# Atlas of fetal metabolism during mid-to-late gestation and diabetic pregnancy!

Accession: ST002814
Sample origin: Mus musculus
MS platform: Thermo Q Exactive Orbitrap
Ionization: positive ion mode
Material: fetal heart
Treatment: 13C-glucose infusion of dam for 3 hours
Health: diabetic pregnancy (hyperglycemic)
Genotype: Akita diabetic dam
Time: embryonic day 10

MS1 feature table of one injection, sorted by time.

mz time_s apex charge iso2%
166.0973 242 3.7e4 - -
258.0805 242 3.6e4 - -
255.1341 242 3.3e4 - -
167.1001 242 3.2e4 - -
137.0852 242 3.2e4 - -
331.2218 242 2.9e4 - -
574.1746 242 2.7e4 - -
188.0678 242 2.5e4 - -
283.2736 242 2.3e4 - -
450.1888 242 2.2e4 - -
189.0818 242 1.9e4 - -
124.0968 242 1.8e4 - -
446.2177 245 2.0e5 1 -
333.1315 245 1.9e5 1 -
166.0642 245 1.1e5 - -
302.1589 245 6.8e4 - -
445.2215 245 4.8e4 - -
166.0562 245 4.4e4 - -
137.0379 245 4.0e4 - -
212.0529 245 2.7e4 - -
167.0612 245 2.4e4 - -
117.1023 245 2.1e4 - -
148.0391 245 2.1e4 - -
173.0555 245 2.1e4 - -
239.1019 245 2.0e4 - -
303.1212 248 1.8e5 - -
205.0469 248 1.5e5 - -
400.1601 248 1.4e5 1 -
297.1699 248 1.2e5 - -
280.1434 248 1.0e5 - -
311.1498 248 9.5e4 - -
263.1094 248 9.4e4 - -
384.2021 248 7.8e4 - -
163.1066 248 6.4e4 - -
164.0372 248 5.9e4 - -
332.1357 248 4.5e4 - -
414.2126 248 4.3e4 - -
167.0848 248 4.1e4 - -
469.2050 248 3.7e4 - -
242.1573 248 3.6e4 - -
71.0497 248 3.3e4 - -
310.1535 248 2.7e4 - -
263.1289 248 2.5e4 - -
139.0976 248 2.4e4 - -
383.2043 248 2.1e4 - -
184.1110 248 2.0e4 - -
180.0685 252 2.3e5 - -
159.0625 252 1.5e5 - -
200.2369 252 1.0e5 1 -
137.0753 252 5.2e4 - -
302.1249 252 5.0e4 - -
184.0915 252 3.5e4 - -
231.1073 252 3.1e4 - -
514.2085 252 3.1e4 - -
391.1555 252 2.9e4 - -
253.1433 252 2.6e4 - -
187.0598 252 1.5e4 - -
132.0843 254 1.5e5 - -
254.1398 254 9.9e4 - -
137.0977 254 7.3e4 - -
168.0400 254 6.7e4 - -
137.0624 254 5.8e4 - -
83.0496 254 3.7e4 - -
253.1283 254 3.1e4 - -
237.1134 254 2.9e4 - -
154.1279 254 2.1e4 - -
228.0972 258 1.8e5 1 -
262.1642 258 1.7e5 1 -
137.0455 258 1.6e5 - -
227.1384 258 8.9e4 - -
254.1591 258 7.1e4 - -
365.0950 258 6.8e4 - -
103.0504 258 5.9e4 - -
384.0667 258 5.2e4 - -
367.1018 258 3.8e4 - -
366.0982 258 3.0e4 - -
356.1534 258 1.8e4 - -
316.1514 258 1.6e4 - -
268.1746 261 2.1e5 1 -
132.0955 261 1.4e5 - -
442.2439 261 1.2e5 - -
132.0943 261 6.4e4 - -
129.1023 261 6.1e4 - -
368.2074 261 4.7e4 - -
169.0605 261 3.3e4 - -
438.1956 261 3.0e4 - -
595.1537 261 2.7e4 - -
372.2215 261 2.7e4 - -
206.0841 261 2.0e4 - -
436.1956 261 1.9e4 - -
132.1176 264 2.9e5 - -
204.1561 264 1.2e5 - -
132.0807 264 8.0e4 - -
255.2171 264 3.4e4 - -
221.0914 264 2.9e4 - -
441.2477 264 2.8e4 - -
110.0350 264 2.3e4 - -
372.1478 264 2.2e4 - -
197.1128 267 3.8e5 1 -
412.2334 267 3.4e5 1 -
126.0773 267 2.7e5 - -
573.1722 267 1.0e5 - -
204.1315 267 9.3e4 - -
350.1433 267 4.3e4 - -
192.0650 267 3.9e4 - -
231.0734 267 3.7e4 - -
297.1437 267 3.7e4 - -
161.0918 267 3.6e4 - -
163.0790 267 3.5e4 - -
420.1782 267 2.8e4 - -
204.1619 267 2.6e4 - -
220.1003 267 1.9e4 - -
424.1847 267 1.7e4 - -
132.0838 270 2.5e5 - -
120.1018 270 1.9e5 - -
76.0762 270 1.3e5 - -
411.2371 270 8.4e4 - -
618.3898 270 7.7e4 1 -
132.1084 270 6.8e4 - -
314.1353 270 4.4e4 - -
371.2358 270 4.0e4 - -
241.0788 270 2.6e4 - -
350.1910 270 2.4e4 - -
590.3577 270 1.9e4 - -
164.0825 270 1.7e4 - -
132.0848 273 3.4e5 1 -
124.0869 273 2.1e5 - -
132.1428 273 1.6e5 - -
200.1754 273 1.6e5 1 -
204.1126 273 1.1e5 - -
340.2947 273 6.0e4 1 -
411.3569 273 5.7e4 - -
299.1341 273 3.1e4 - -
204.1069 273 2.7e4 - -
312.1100 273 2.7e4 - -
318.1306 273 2.2e4 - -
198.1233 273 1.7e4 - -
170.0556 273 1.7e4 - -
132.1171 276 2.8e5 1 -
132.0966 276 2.0e5 - -
204.0901 276 1.5e5 1 18
132.1058 276 1.3e5 - -
217.1177 276 1.1e5 - -
252.1229 276 8.4e4 - -
102.0664 276 6.6e4 - -
514.3107 276 6.1e4 1 -
768.3975 276 5.9e4 1 -
205.1204 276 5.5e4 - -
173.1281 276 5.1e4 - -
204.1102 276 5.0e4 - -
268.1396 276 5.0e4 - -
376.2317 276 4.3e4 - -
132.1114 276 3.7e4 - -
127.0807 276 3.2e4 - -
122.0690 276 3.0e4 - -
320.1804 276 2.6e4 - -
444.2688 276 2.5e4 - -
138.0489 276 2.2e4 - -
115.0866 276 2.1e4 - -
359.2165 276 1.8e4 - -
370.2325 279 2.3e5 - -
187.1073 279 1.3e5 1 -
277.1749 279 6.2e4 - -
85.0281 279 5.3e4 - -
146.1649 279 4.0e4 - -
107.9669 279 3.6e4 - -
145.0492 279 2.6e4 - -
136.0754 279 2.4e4 - -
286.1387 279 2.4e4 - -
117.1388 279 2.2e4 - -
121.0866 279 1.6e4 - -
263.1957 279 1.5e4 - -
146.0808 283 3.5e5 1 -
118.0713 283 3.2e5 1 -
132.1190 283 3.1e5 1 -
118.0813 283 2.6e5 - -
132.0976 283 1.9e5 - -
132.0608 283 1.9e5 - -
127.1229 283 1.3e5 - -
133.0990 283 1.2e5 - -
204.1326 283 1.2e5 - -
118.0798 283 1.2e5 - -
132.1412 283 1.1e5 - -
286.1582 283 1.1e5 - -
204.0462 283 6.4e4 - -
198.0874 283 5.3e4 - -
190.0818 283 5.2e4 - -
289.1174 283 5.2e4 - -
288.1222 283 5.0e4 - -
204.1356 283 4.2e4 - -
222.1069 283 4.0e4 - -
205.1184 283 2.9e4 - -
124.0968 283 2.6e4 - -
190.0607 283 2.5e4 - -
260.2575 283 1.9e4 - -
752.4012 283 1.8e4 - -
164.0914 286 2.1e5 - -
250.0503 286 1.9e5 - -
280.1381 286 1.9e5 - -
204.1525 286 1.5e5 1 15
193.0943 286 1.1e5 - -
219.0969 286 1.0e5 - -
150.0767 286 1.0e5 - -
174.0757 286 9.2e4 - -
445.1636 286 8.2e4 - -
141.0654 286 5.9e4 - -
209.0682 286 5.2e4 - -
319.0534 286 4.7e4 - -
118.1887 286 4.2e4 - -
111.0442 286 3.7e4 - -
208.1333 286 3.4e4 - -
491.2518 286 3.3e4 - -
747.2676 286 2.8e4 - -
193.1543 286 2.6e4 - -
268.1474 286 2.5e4 - -
216.0860 286 2.5e4 - -
362.2158 286 2.4e4 - -
262.1101 286 2.4e4 - -
333.1677 286 2.2e4 - -
318.1537 286 1.9e4 - -
74.0969 286 1.8e4 - -
248.1620 286 1.6e4 - -
285.1544 286 1.5e4 - -
118.0828 289 3.6e5 - -
118.1208 289 3.3e5 - -
150.0513 289 1.2e5 - -
130.0497 289 1.1e5 - -
151.0575 289 9.6e4 - -
150.1066 289 9.6e4 - -
201.1956 289 9.4e4 - -
259.1029 289 8.2e4 - -
204.2010 289 7.5e4 - -
342.3104 289 7.0e4 - -
676.2072 289 5.8e4 1 -
151.0551 289 5.7e4 - -
150.0493 289 4.6e4 - -
132.0924 289 4.5e4 - -
153.0679 289 4.5e4 - -
636.3456 289 2.7e4 - -
316.1412 289 2.5e4 - -
260.1485 289 2.5e4 - -
132.0859 292 2.2e5 - -
104.0531 292 1.9e5 - -
132.1202 292 1.4e5 - -
127.0727 292 9.2e4 - -
382.1991 292 7.0e4 - -
262.1278 292 6.3e4 - -
392.1472 292 4.5e4 - -
211.1436 292 3.2e4 - -
186.1597 292 2.8e4 - -
191.1021 292 2.7e4 - -
252.1798 292 1.7e4 - -
118.0520 295 2.9e5 - -
150.0785 295 1.5e5 - -
118.1196 295 1.1e5 - -
150.0643 295 9.4e4 - -
150.0089 295 8.3e4 - -
263.1594 295 7.9e4 - -
127.0612 295 5.8e4 - -
132.1225 295 5.1e4 - -
323.1372 295 3.4e4 - -
119.0161 295 3.3e4 - -
342.2012 295 2.9e4 - -
176.1390 295 2.8e4 - -
336.1757 295 2.1e4 - -
118.0907 298 3.4e5 1 67
361.1450 298 3.3e5 1 10
315.1574 298 3.0e5 1 -
141.0291 298 2.8e5 - -
118.0735 298 2.6e5 - -
119.0833 298 1.9e5 - -
150.0370 298 1.3e5 - -
235.1645 298 1.1e5 - -
416.1836 298 1.0e5 - -
269.0871 298 6.2e4 - -
146.0597 298 5.5e4 - -
388.1888 298 4.4e4 - -
150.0328 298 3.7e4 - -
283.1481 298 3.6e4 - -
127.0501 298 3.6e4 - -
81.0452 298 2.2e4 - -
220.1084 298 2.0e4 - -
165.0654 298 2.0e4 - -
140.0339 302 2.1e5 - -
213.1227 302 1.9e5 - -
118.0531 302 1.8e5 - -
154.0718 302 1.5e5 - -
189.0866 302 1.3e5 - -
118.0684 302 1.3e5 - -
445.0596 302 1.2e5 - -
543.2330 302 9.6e4 - -
212.1043 302 8.7e4 - -
118.0932 302 7.8e4 - -
150.0820 302 5.7e4 - -
184.0635 302 5.4e4 - -
132.0809 302 4.6e4 - -
450.2081 302 4.2e4 - -
341.0962 302 4.0e4 - -
144.0805 302 3.9e4 - -
366.1299 302 3.8e4 - -
420.1969 302 2.9e4 - -
301.0103 302 2.5e4 - -
332.1843 302 2.1e4 - -
468.2431 302 2.1e4 - -
118.1026 305 2.5e5 1 -
319.1141 305 1.2e5 - -
82.9888 305 7.2e4 - -
312.0945 305 6.8e4 - -
218.1018 305 6.4e4 - -
176.1278 305 4.7e4 - -
410.1225 305 4.4e4 - -
174.1485 305 3.8e4 - -
436.1157 305 3.6e4 - -
561.1892 305 2.9e4 - -
186.1233 305 2.7e4 - -
133.0791 305 2.0e4 - -
148.0601 308 3.3e5 1 -
261.0839 308 2.1e5 - -
532.1901 308 1.3e5 - -
646.1079 308 6.1e4 - -
540.1764 308 5.1e4 - -
274.1054 308 5.1e4 - -
450.0947 308 4.5e4 - -
558.1325 308 4.5e4 - -
653.0899 308 3.5e4 - -
550.1464 308 3.3e4 - -
136.0423 308 2.9e4 - -
227.1133 308 2.5e4 - -
266.0874 308 2.5e4 - -
380.1902 308 2.5e4 - -
184.0601 308 2.3e4 - -
157.0604 311 3.5e5 - -
232.0939 311 2.8e5 - -
201.0219 311 2.6e5 - -
194.0479 311 2.4e5 - -
201.0853 311 2.0e5 - -
167.0448 311 1.5e5 - -
212.1050 311 1.4e5 - -
439.0519 311 1.4e5 - -
162.1121 311 1.1e5 - -
634.1658 311 1.1e5 - -
201.0393 311 9.9e4 - -
184.0712 311 9.6e4 - -
205.0814 311 8.7e4 - -
201.0123 311 7.1e4 - -
656.1472 311 7.1e4 - -
313.1746 311 6.6e4 - -
226.1180 311 6.0e4 - -
639.0873 311 5.2e4 - -
401.0123 311 4.6e4 - -
336.0865 311 4.1e4 - -
461.0335 311 3.8e4 - -
231.0622 311 3.7e4 - -
645.2070 311 3.3e4 - -
214.1260 311 3.3e4 - -
134.0762 311 3.0e4 - -
339.0941 311 2.9e4 - -
71.0490 311 2.9e4 - -
226.1066 311 2.5e4 - -
288.1434 311 2.4e4 - -
192.0863 311 2.1e4 - -
623.1239 314 3.9e5 1 7
239.0074 314 2.6e5 - -
119.0703 314 2.4e5 - -
231.0969 314 1.9e5 1 -
412.1387 314 1.8e5 1 -
409.0818 314 1.6e5 1 -
400.2430 314 1.2e5 1 -
431.0634 314 1.2e5 - -
279.0287 314 1.2e5 - -
82.9891 314 1.1e5 - -
101.0600 314 1.1e5 - -
165.0308 314 9.9e4 - -
86.0605 314 8.6e4 - -
160.0602 314 7.5e4 - -
483.0446 314 6.0e4 - -
443.0525 314 5.8e4 - -
212.0524 314 5.7e4 - -
501.0548 314 5.5e4 - -
134.1343 314 5.4e4 - -
320.1095 314 5.3e4 - -
183.0414 314 5.3e4 - -
439.1822 314 5.0e4 - -
329.1841 314 4.8e4 - -
394.0917 314 4.2e4 - -
823.1540 314 4.0e4 - -
339.0579 314 3.9e4 - -
408.0855 314 3.9e4 - -
308.0901 314 3.4e4 - -
213.1117 314 3.4e4 - -
248.0945 314 3.4e4 - -
236.1486 314 3.3e4 - -
382.0916 314 3.2e4 - -
134.1015 314 3.2e4 - -
231.1225 314 3.1e4 - -
504.1591 314 2.7e4 - -
154.0607 314 2.7e4 - -
113.0460 314 2.7e4 - -
248.1122 314 2.7e4 - -
365.2058 314 2.5e4 - -
